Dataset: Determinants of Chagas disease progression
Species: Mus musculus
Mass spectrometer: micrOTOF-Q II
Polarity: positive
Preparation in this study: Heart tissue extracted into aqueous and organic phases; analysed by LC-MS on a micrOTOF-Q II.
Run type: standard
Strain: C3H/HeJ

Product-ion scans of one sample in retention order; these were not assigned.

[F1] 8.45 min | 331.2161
major [>20%] at m/z 331.213.
moderate [5-20%] at m/z 329.199, 240.277, 91.068.
minor [<5%] at m/z 313.186, 259.175, 255.170.

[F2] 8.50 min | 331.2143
major [>20%] at m/z 331.215, 240.275.
moderate [5-20%] at m/z 329.200, 91.070.
minor [<5%] at m/z 241.279, 92.076.

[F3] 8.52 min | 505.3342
major [>20%] at m/z 505.336.
moderate [5-20%] at m/z 503.298.
minor [<5%] at m/z 503.804, 458.277, 457.292, 454.258, 413.254, 404.246, 403.240, 399.237, 355.217, 319.239.

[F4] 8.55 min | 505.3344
major [>20%] at m/z 505.334.
moderate [5-20%] at m/z 503.299.
minor [<5%] at m/z 458.275, 447.297, 415.215, 404.246, 403.244, 353.229, 333.166.

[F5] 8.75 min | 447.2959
major [>20%] at m/z 447.295.
moderate [5-20%] at m/z 445.267.
minor [<5%] at m/z 443.333, 399.245, 375.208, 371.244, 346.217, 345.195, 313.185, 274.800, 273.168.

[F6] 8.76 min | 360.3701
major [>20%] at m/z 360.365, 269.314, 268.310, 91.070.
moderate [5-20%] at m/z 358.234, 357.196, 313.208, 289.164, 269.113, 268.102.
minor [<5%] at m/z 140.087.

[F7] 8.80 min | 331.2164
major [>20%] at m/z 331.214, 240.279.
moderate [5-20%] at m/z 329.196, 91.069.
minor [<5%] at m/z 276.207, 241.278.

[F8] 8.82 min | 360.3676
major [>20%] at m/z 360.366, 268.309.
moderate [5-20%] at m/z 314.214, 313.206, 269.312, 268.100, 91.075.
minor [<5%] at m/z 357.232, 135.099.

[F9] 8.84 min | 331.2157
major [>20%] at m/z 331.213, 240.277.
moderate [5-20%] at m/z 329.200, 241.280, 91.071.

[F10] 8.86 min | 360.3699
major [>20%] at m/z 360.367, 269.313, 268.308.
moderate [5-20%] at m/z 314.211, 313.205, 268.100, 91.073.
minor [<5%] at m/z 289.170, 285.986, 255.166.

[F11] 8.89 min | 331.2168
major [>20%] at m/z 331.214.
moderate [5-20%] at m/z 329.197, 241.281, 240.278, 91.071.
minor [<5%] at m/z 283.179.

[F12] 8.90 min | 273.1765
major [>20%] at m/z 273.174.
moderate [5-20%] at m/z 271.160.

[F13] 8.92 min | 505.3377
major [>20%] at m/z 505.335.
moderate [5-20%] at m/z 503.304.
minor [<5%] at m/z 503.824, 461.291, 457.277, 433.244, 431.257, 404.232, 403.224.

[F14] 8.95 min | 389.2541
major [>20%] at m/z 389.254.
moderate [5-20%] at m/z 387.238.
minor [<5%] at m/z 387.007, 215.137.

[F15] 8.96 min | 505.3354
major [>20%] at m/z 505.335.
moderate [5-20%] at m/z 503.305.
minor [<5%] at m/z 457.282, 436.248, 404.242, 403.229, 331.214, 225.121, 222.191.

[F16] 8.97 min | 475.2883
major [>20%] at m/z 475.289.
moderate [5-20%] at m/z 429.289, 371.246.
minor [<5%] at m/z 473.259, 430.286, 372.259.

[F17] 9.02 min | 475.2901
major [>20%] at m/z 475.289.
moderate [5-20%] at m/z 429.286.
minor [<5%] at m/z 473.285, 430.291, 417.242, 373.184, 372.260, 371.250, 321.144, 313.206.

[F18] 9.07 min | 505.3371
major [>20%] at m/z 505.334.
moderate [5-20%] at m/z 503.303.
minor [<5%] at m/z 502.514, 502.319, 457.295, 447.314, 405.247, 403.228, 337.129, 329.202, 287.151, 229.137.

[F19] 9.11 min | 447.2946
major [>20%] at m/z 447.294.
moderate [5-20%] at m/z 445.270.
minor [<5%] at m/z 444.343, 403.221, 399.223, 389.249, 387.249, 375.235, 345.197, 331.213, 273.170.

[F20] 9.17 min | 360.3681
major [>20%] at m/z 360.368, 269.308, 268.310, 91.070.
moderate [5-20%] at m/z 314.206, 313.204, 289.171, 284.274, 259.127, 255.166.
minor [<5%] at m/z 357.255, 271.149, 268.101.

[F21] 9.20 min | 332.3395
major [>20%] at m/z 332.337, 240.278, 91.072.
moderate [5-20%] at m/z 329.199, 241.281.
minor [<5%] at m/z 261.156, 231.092, 92.076.

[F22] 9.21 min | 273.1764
major [>20%] at m/z 273.175.
moderate [5-20%] at m/z 271.170.

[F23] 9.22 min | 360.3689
major [>20%] at m/z 360.369, 269.309, 268.310.
moderate [5-20%] at m/z 357.200, 313.203, 255.161, 92.076, 91.069.
minor [<5%] at m/z 314.218, 311.188, 271.160, 270.313, 269.103, 100.125.

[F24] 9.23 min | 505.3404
major [>20%] at m/z 505.336.
moderate [5-20%] at m/z 503.297.
minor [<5%] at m/z 502.348, 458.296, 457.282, 404.249, 403.229, 357.176, 331.219.

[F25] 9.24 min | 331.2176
major [>20%] at m/z 331.214, 240.280.
moderate [5-20%] at m/z 329.197, 241.285, 91.070.
minor [<5%] at m/z 328.258, 275.174.

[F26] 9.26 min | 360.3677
major [>20%] at m/z 360.368, 313.208, 268.308.
moderate [5-20%] at m/z 314.205, 269.315, 91.071.
minor [<5%] at m/z 311.182.

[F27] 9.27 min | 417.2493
major [>20%] at m/z 417.248.
moderate [5-20%] at m/z 372.247, 371.250.
minor [<5%] at m/z 415.276, 373.226, 369.238, 359.212, 329.190, 313.210, 112.065.

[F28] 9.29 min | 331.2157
major [>20%] at m/z 331.216, 240.278.
moderate [5-20%] at m/z 329.195, 241.285, 91.071.

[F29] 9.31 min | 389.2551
major [>20%] at m/z 389.254.
moderate [5-20%] at m/z 387.230.
minor [<5%] at m/z 343.187, 341.187, 331.207, 327.170, 288.157.

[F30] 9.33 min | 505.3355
major [>20%] at m/z 505.335.
moderate [5-20%] at m/z 503.296.
minor [<5%] at m/z 461.262, 457.277, 435.204, 431.288, 405.168, 403.235, 371.246, 355.226, 243.144.
